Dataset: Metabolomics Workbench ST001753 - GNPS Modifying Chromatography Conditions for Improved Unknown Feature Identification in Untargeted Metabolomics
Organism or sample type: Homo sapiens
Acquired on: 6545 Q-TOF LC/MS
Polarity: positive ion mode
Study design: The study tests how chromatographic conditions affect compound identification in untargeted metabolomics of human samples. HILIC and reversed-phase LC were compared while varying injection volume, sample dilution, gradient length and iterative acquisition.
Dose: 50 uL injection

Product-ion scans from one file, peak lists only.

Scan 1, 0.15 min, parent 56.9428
strong (>30%): 55.9347
medium (5-30%): 56.9417 56.9642
weak (<5%): 56.0489

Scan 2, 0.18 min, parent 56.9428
strong (>30%): 56.9417
medium (5-30%): 42.0341 41.0251

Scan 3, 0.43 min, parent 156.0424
strong (>30%): 68.9739 77.9375 156.0396
medium (5-30%): 95.0583 57.0334 128.1124 51.9401 72.9389 52.9398 68.9987

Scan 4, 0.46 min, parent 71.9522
strong (>30%): 71.9517 42.0343
medium (5-30%): 55.9350 57.0578 44.0496
weak (<5%): 70.0659 42.2743 43.9526 43.0193 57.0816

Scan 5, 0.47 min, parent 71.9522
strong (>30%): 71.9519 55.9349 44.0501 55.0536 56.0491
medium (5-30%): 57.0586 42.0340 55.9579 40.1144
weak (<5%): 40.3279 40.3169 40.0040 44.0725

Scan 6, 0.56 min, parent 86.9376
strong (>30%): 69.9346
medium (5-30%): 58.0632 42.9663 57.9313 56.9419 70.9401
weak (<5%): 71.0735

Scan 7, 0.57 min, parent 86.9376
strong (>30%): 69.9335 70.9414
medium (5-30%): 45.0343 57.9323 41.9999 54.0776

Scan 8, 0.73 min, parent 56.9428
strong (>30%): 56.9428
medium (5-30%): 42.0332
weak (<5%): 55.0531

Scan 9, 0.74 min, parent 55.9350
strong (>30%): 55.9347
weak (<5%): 42.4905

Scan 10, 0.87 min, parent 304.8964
strong (>30%): 186.9101 177.0562
medium (5-30%): 80.9472 177.0211 84.9116 191.0796 226.9606 212.2379 237.0684 188.9130 237.0332
weak (<5%): 244.8723

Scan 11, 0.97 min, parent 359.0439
strong (>30%): 269.0478 359.0441
medium (5-30%): 255.0323 199.9894 204.0224 271.0591 301.0414 297.0376 226.0049 272.1312 189.0567 316.0547 270.0435 243.0915 315.0508 225.0588 132.0026 126.9755

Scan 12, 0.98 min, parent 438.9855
strong (>30%): 403.0070
medium (5-30%): 402.2170 381.0283 254.9858 382.0142
weak (<5%): 80.9493 90.9755 207.0175 206.8998 403.4357 404.0157 199.9878
